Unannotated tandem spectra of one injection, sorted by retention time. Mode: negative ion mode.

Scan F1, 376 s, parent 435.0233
MZ                    Relative intensity
125.8721              1
126.8803              2
152.9946              1
164.8365              1
215.9239              4
215.9500              2
306.9998              1
327.0070              3
347.0125              2
374.9855              1
395.0057              1
415.0123              2
435.0235              100

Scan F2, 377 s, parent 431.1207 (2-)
MZ                    Relative intensity
57.0083               5
60.7260               4
60.7289               9
126.8413              5
148.9087              6
160.8419              26
162.8384              12
171.0554              7
173.0576              39
199.0374              64
216.1564              46
231.0751              100
342.9829              5
370.9928              7
390.9946              13
411.0054              20
416.6420              4
431.1193              16

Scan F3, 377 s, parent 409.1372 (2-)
MZ                    Relative intensity
60.7779               2
125.8725              21
126.8803              53
127.8703              2
128.8771              2
157.8626              4
215.7168              14
368.9809              2
409.1376              100

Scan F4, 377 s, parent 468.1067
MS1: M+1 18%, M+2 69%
MZ                    Relative intensity
96.9590               8
98.9548               8
160.8417              100
219.0108              8
468.1057              31

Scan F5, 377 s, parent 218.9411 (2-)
MZ                    Relative intensity
60.5775               6
61.9872               4
129.8663              9
132.9899              6
154.9922              5
160.8415              100
170.9870              9
172.8820              4
174.9895              21
175.0368              8
178.9925              15
184.8755              5
190.9919              7
198.9819              14
198.9995              18
201.8347              19
201.8793              7
202.8875              5

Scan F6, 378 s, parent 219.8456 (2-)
MZ                    Relative intensity
129.8666              2
159.8931              1
160.8416              16
184.8765              1
201.8344              2
201.8804              1
202.8871              2
219.8454              100

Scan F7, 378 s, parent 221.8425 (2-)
MZ                    Relative intensity
60.9285               1
162.8386              22
176.8364              3
186.8735              1
202.8866              1
203.8319              3
204.8834              1
221.8425              100

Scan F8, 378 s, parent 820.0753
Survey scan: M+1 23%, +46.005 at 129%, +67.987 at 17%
MZ                    Relative intensity
60.8240               28
172.8914              12
215.4136              100
215.4403              58
744.7252              12
820.0730              78

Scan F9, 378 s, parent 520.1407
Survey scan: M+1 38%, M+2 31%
MZ                    Relative intensity
125.8723              25
127.8693              33
128.8777              13
258.8509              11
409.1384              51
411.1353              100
484.1599              13
500.0128              26

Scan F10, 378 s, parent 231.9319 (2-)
MZ                    Relative intensity
84.9377               20
99.9249               80
100.9330              30
113.9404              12
115.9199              51
116.9276              42
127.8694              75
129.9356              36
142.9435              30
143.9513              45
144.9228              18
157.9308              13
159.8598              24
175.9415              100
181.8977              21
186.9341              39
187.9416              63
218.6724              30

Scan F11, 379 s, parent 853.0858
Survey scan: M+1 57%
MZ                    Relative intensity
148.9424              13
201.7637              14
213.0148              24
218.1074              24
218.1332              48
281.2483              42
338.0667              14
795.5529              18
835.6287              15
853.0942              100

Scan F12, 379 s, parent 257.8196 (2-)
MZ                    Relative intensity
219.8456              48
221.8425              100

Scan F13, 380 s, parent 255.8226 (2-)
MZ                    Relative intensity
219.8455              100

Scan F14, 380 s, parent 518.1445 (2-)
MZ                    Relative intensity
60.5661               11
75.5495               5
79.4283               5
81.3099               7
125.8725              41
126.8800              8
141.5533              5
155.8846              8
157.8621              10
160.8420              8
162.7805              6
162.8395              9
190.3905              6
219.5004              25
409.1370              100
482.1678              11

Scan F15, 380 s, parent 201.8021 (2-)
MZ                    Relative intensity
141.8676              6
159.8935              10
164.8357              100
166.8328              31
201.8019              81
219.8454              6

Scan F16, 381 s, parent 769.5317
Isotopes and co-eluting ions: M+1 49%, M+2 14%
MZ                    Relative intensity
60.9284               6
96.9593               4
255.2331              100
513.2874              10
769.5315              42

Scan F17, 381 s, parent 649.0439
MZ                    Relative intensity
213.0142              2
215.1647              7
215.1910              14
347.0127              3
367.0192              2
435.0238              18
580.0494              3
585.9727              2
629.0382              4
649.0460              100

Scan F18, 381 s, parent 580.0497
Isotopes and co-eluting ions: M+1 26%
MZ                    Relative intensity
59.8991               1
100.0432              1
215.9910              7
294.7370              1
314.9609              1
347.0283              1
367.0355              8
491.0442              2
540.0328              1
553.8377              1
559.0359              2
560.0465              2
580.0500              100

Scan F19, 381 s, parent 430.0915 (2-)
MZ                    Relative intensity
160.8417              100
430.0917              40

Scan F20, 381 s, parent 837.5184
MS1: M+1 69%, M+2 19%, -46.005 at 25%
MZ                    Relative intensity
60.9258               45
131.1723              20
255.2340              100
281.2504              30
352.8738              19
427.8878              24
523.8533              22
701.5167              44
729.5182              21
769.5296              71

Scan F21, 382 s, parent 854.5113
MZ                    Relative intensity
66.9769               30
67.0097               32
250.2953              35
255.2344              100
281.2498              56
282.2528              74
293.1247              33
301.7065              50
471.2422              31
796.5427              47

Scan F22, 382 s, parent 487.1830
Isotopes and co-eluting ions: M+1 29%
MZ                    Relative intensity
60.9285               10
60.9315               7
73.0398               78
79.9640               5
85.0394               11
86.0358               5
116.9697              5
173.0574              9
259.1068              100
347.2141              6
386.9865              5
414.1382              9
446.9911              8
487.1850              68

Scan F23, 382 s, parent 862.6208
MZ                    Relative intensity
60.9289               100
182.9971              35
213.0151              72
355.7657              35
648.4786              42
700.0776              37
701.3451              56
757.2318              39

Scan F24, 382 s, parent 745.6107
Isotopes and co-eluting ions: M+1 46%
MZ                    Relative intensity
60.9276               69
60.9305               61
77.0829               49
99.8945               47
107.8543              45
125.0669              39
213.0176              43
242.7435              43
373.1145              46
397.0023              42
446.5006              45
504.4845              50
701.6838              100

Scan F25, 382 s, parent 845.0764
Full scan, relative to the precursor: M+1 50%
MZ                    Relative intensity
60.9240               56
60.9272               100
68.8788               42
228.9175              47
319.1498              49
567.7972              48
701.7395              88
776.4348              49
845.0728              100

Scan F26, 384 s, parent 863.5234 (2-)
MZ                    Relative intensity
134.4909              31
147.0336              31
189.4324              33
230.3567              35
310.6320              32
312.6690              34
435.0185              100
580.0447              37
622.8448              33
650.0504              39
952.0807              36

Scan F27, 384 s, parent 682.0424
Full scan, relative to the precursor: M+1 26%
MZ                    Relative intensity
143.0101              22
147.0987              4
160.8427              6
213.0143              39
219.0057              20
222.7873              5
229.0119              6
284.8432              4
453.0334              100
650.0458              12
682.0446              53

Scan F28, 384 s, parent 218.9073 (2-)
MZ                    Relative intensity
60.9294               8
61.9871               8
129.8667              9
132.9898              11
142.8979              8
158.8926              9
160.8417              100
170.9869              16
174.9896              37
175.0369              10
178.9927              29
179.0090              7
184.8764              7
190.9928              12
198.9822              22
199.0002              27
201.8358              19
201.8777              8

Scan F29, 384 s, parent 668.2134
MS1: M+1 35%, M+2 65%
MZ                    Relative intensity
60.9270               7
160.8416              100
416.0735              12
668.2117              17

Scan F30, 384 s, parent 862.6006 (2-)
MZ                    Relative intensity
60.9274               62
77.4981               41
116.0210              45
152.6287              37
157.6360              47
193.5701              40
208.1868              39
213.0145              81
261.3524              52
301.6551              100
555.5060              48
702.7396              77

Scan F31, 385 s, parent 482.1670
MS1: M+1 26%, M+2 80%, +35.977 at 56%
MZ                    Relative intensity
125.8725              50
126.8803              23
155.8835              5
157.8625              11
168.8912              6
409.1376              100

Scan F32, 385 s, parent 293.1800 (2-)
MZ                    Relative intensity
96.9592               55
217.4996              3
252.9906              3
272.9984              4
293.1799              100

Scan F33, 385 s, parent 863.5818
MZ                    Relative intensity
213.0152              60
219.0926              100
219.1154              44
614.5651              26
615.8297              25

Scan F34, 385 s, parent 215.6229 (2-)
MZ                    Relative intensity
125.8725              100
126.8803              8
157.8626              28
166.9923              5
182.8587              4
194.9872              10
219.0987              6

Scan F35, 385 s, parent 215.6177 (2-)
MZ                    Relative intensity
125.8724              100
126.8804              8
157.8624              28
166.9922              5
194.9872              8
219.0760              5

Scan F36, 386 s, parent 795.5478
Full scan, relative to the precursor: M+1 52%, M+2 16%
MZ                    Relative intensity
215.8918              23
281.2491              100
301.7119              4
513.2890              8
795.5452              33

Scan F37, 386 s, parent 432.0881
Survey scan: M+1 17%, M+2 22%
MZ                    Relative intensity
162.8387              100
432.0858              38

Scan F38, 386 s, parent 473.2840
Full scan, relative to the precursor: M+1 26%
MZ                    Relative intensity
82.0868               3
142.1243              3
162.8381              4
205.1598              6
364.9842              3
432.9930              4
452.9767              3
457.2486              3
473.2830              100

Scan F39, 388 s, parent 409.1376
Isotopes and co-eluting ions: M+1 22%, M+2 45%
MZ                    Relative intensity
60.9311               2
60.9344               2
125.8722              12
126.8803              38
156.8943              3
215.0519              20
283.2652              2
302.9841              2
348.9914              2
368.9854              2
388.9859              3
409.1377              100

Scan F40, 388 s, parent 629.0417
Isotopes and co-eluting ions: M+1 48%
MZ                    Relative intensity
52.9500               2
60.9302               5
121.0782              2
162.8369              2
169.9723              2
481.0161              2
609.0341              3
629.0399              100

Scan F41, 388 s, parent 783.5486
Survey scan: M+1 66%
MZ                    Relative intensity
76.8987               5
96.9587               5
102.9094              6
167.0921              7
219.0869              28
225.1004              7
269.2489              100
357.4062              6
529.5484              7
611.4945              7
659.4474              6
783.5506              46

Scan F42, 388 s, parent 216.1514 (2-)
MZ                    Relative intensity
61.9873               4
125.8724              100
126.8806              8
145.0263              4
157.8625              28
172.9928              11

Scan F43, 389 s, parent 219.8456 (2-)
MZ                    Relative intensity
129.8663              1
159.8933              1
160.8416              14
184.8759              1
201.8348              1
201.8800              1
202.8869              2
219.8455              100

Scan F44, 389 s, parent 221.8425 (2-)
MZ                    Relative intensity
162.8386              20
176.8366              2
203.8315              2
203.8757              1
204.8835              1
219.8454              1
221.8425              100

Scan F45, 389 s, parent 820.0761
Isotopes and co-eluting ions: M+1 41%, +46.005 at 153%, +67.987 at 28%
MZ                    Relative intensity
187.7838              16
193.1517              13
195.9953              15
215.7598              85
215.7862              84
236.1867              15
261.8567              14
334.4129              14
820.0765              100

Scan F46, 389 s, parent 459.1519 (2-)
MZ                    Relative intensity
60.7979               8
215.5668              34
245.0908              100
245.1191              5
459.1520              28

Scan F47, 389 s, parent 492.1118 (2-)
MZ                    Relative intensity
59.1500               5
60.7978               12
62.6099               5
89.9027               6
96.9590               6
121.7794              6
147.8364              5
162.8385              7
173.6482              5
184.8762              14
202.8413              12
202.8864              11
215.5497              56
215.5761              13
220.8535              100
221.8425              50
456.1337              69
492.1175              12

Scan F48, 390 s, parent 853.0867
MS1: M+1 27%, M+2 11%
MZ                    Relative intensity
213.0153              15
218.1622              86
281.2476              16
293.9402              13
522.9232              13
853.0905              100

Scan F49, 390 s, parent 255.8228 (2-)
MZ                    Relative intensity
219.8455              100

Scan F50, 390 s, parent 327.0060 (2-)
MZ                    Relative intensity
53.7785               2
57.7284               2
59.0128               2
59.8469               2
60.9338               2
60.9370               3
156.8349              2
177.6992              2
180.2517              2
189.4858              2
224.8054              2
240.9888              2
259.0025              3
278.9872              4
286.9922              10
307.0007              23
309.2430              2
327.0060              100

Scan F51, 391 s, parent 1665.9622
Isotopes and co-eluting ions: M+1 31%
MZ                    Relative intensity
712.2621              100

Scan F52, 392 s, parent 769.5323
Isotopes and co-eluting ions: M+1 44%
MZ                    Relative intensity
215.1865              47
255.2334              100
513.2874              10
769.5328              55

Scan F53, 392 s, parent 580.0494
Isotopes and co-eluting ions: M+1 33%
MZ                    Relative intensity
60.9275               1
60.9307               2
74.9880               1
199.7702              1
347.0258              1
367.0351              10
367.1143              1
414.0048              1
471.0327              1
491.0469              1
559.0334              2
560.0458              2
580.0501              100

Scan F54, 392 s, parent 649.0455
MZ                    Relative intensity
101.9528              1
171.8713              1
213.0144              2
215.9676              3
215.9932              13
347.0106              2
367.0168              2
387.0273              2
435.0236              20
501.0162              2
580.0532              3
629.0389              3
649.0458              100

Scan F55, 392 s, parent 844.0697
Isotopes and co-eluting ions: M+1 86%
MZ                    Relative intensity
60.9235               56
60.9267               100
222.0374              48
324.7691              55
408.7655              51
699.3609              62
702.4515              66

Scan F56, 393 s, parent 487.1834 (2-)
MZ                    Relative intensity
57.9524               5
60.0339               5
60.8668               12
73.0397               72
85.0395               6
89.6805               4
173.0583              6
211.2682              5
212.7073              4
215.2325              62
215.2580              5
234.5275              5
257.5531              4
259.1069              100
301.0269              5
487.1830              55

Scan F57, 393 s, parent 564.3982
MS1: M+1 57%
MZ                    Relative intensity
99.9653               23
219.0979              100
230.8297              23
534.4227              27
564.4005              50

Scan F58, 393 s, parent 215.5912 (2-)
MZ                    Relative intensity
125.8724              100
126.8804              8
157.8625              28
166.9923              5
194.9872              8
219.0950              6

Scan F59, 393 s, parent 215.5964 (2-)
MZ                    Relative intensity
125.8724              100
126.8803              6
157.8625              27
166.9922              7
170.8700              4
194.9871              11

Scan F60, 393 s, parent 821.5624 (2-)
MZ                    Relative intensity
60.9260               34
64.6972               11
71.9656               11
110.4067              11
139.9766              12
256.7117              13
301.6549              30
307.2647              100
702.1556              25
783.5209              15
799.2279              13
821.5599              37

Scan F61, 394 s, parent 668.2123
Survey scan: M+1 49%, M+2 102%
MZ                    Relative intensity
160.8416              100
416.0767              9
668.2091              16

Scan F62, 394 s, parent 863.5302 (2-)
MZ                    Relative intensity
435.0186              100
580.0422              44
629.0399              43
649.0416              45
650.0518              42
682.0436              45
710.3921              68
710.5362              63
747.1308              30
835.7486              32

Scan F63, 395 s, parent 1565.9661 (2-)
MZ                    Relative intensity
301.7180              100
342.3882              46
454.7543              50
529.5883              50
534.6559              45
591.9640              51
710.5201              58
710.6913              83

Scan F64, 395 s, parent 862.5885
MZ                    Relative intensity
60.9251               84
60.9283               51
107.0001              47
213.0145              100
261.2613              53
270.1743              50
677.3881              53
701.9662              56
805.5202              53

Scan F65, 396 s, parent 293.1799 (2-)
MZ                    Relative intensity
96.9591               53
215.4689              2
215.4937              10
252.9866              5
272.9993              5
293.1797              100

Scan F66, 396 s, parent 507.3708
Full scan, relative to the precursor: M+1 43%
MZ                    Relative intensity
181.1596              21
219.0113              58
225.1504              60
255.2336              100
282.7485              15
416.3211              15
486.9955              16

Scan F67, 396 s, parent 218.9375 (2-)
MZ                    Relative intensity
60.8412               11
61.9873               13
129.8663              12
142.8975              9
154.9920              9
160.8418              100
170.9867              16
174.9892              32
175.0379              14
178.9923              21
184.8761              12
190.9922              10
198.9834              21
198.9999              26
201.8347              35
201.8791              7
202.8867              9
215.3332              57

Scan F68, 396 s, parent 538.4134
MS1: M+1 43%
MZ                    Relative intensity
55.0178               5
60.9294               12
99.0079               100

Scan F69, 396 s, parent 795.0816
MZ                    Relative intensity
60.9238               5
60.9272               5
281.2491              100
281.2846              5
513.2903              5
795.0801              7

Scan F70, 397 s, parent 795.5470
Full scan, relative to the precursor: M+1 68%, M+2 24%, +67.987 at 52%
MZ                    Relative intensity
96.9585               4
281.2491              100
513.2900              6
795.5444              44

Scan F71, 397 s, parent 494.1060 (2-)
MZ                    Relative intensity
51.0331               8
60.6933               19
105.4969              8
112.9782              7
160.8418              41
168.0973              8
178.3804              8
184.8752              16
202.8876              12
204.2965              9
204.8388              28
216.5663              69
220.8532              51
222.8498              100
303.2941              8
308.1128              7
456.1336              22
458.1289              64

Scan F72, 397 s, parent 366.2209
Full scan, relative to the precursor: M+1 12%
MZ                    Relative intensity
106.0224              1
301.7028              1
327.0057              1
347.0065              1
351.1967              13
366.2206              100

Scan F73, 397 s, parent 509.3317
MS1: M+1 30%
MZ                    Relative intensity
79.9563               100
80.9642               8
163.0760              16
219.0097              17
243.0341              12
509.3315              93

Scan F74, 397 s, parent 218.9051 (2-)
MZ                    Relative intensity
60.5779               7
61.9873               9
129.8664              7
142.9930              6
158.8929              6
160.8416              100
170.9871              18
172.8827              6
174.9893              36
175.0377              13
178.9920              18
184.8775              7
190.9918              12
198.9822              20
198.9995              22
201.8345              23
201.8794              7
202.8868              11

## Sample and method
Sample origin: Danio rerio
MS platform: Thermo Q Exactive HF-X Orbitrap
Preparation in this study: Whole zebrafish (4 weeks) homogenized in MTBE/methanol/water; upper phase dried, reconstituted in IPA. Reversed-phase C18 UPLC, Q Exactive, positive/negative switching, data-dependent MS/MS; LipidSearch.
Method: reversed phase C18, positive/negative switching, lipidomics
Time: 4 weeks
Material: muscle
Genotype: wild type
Sample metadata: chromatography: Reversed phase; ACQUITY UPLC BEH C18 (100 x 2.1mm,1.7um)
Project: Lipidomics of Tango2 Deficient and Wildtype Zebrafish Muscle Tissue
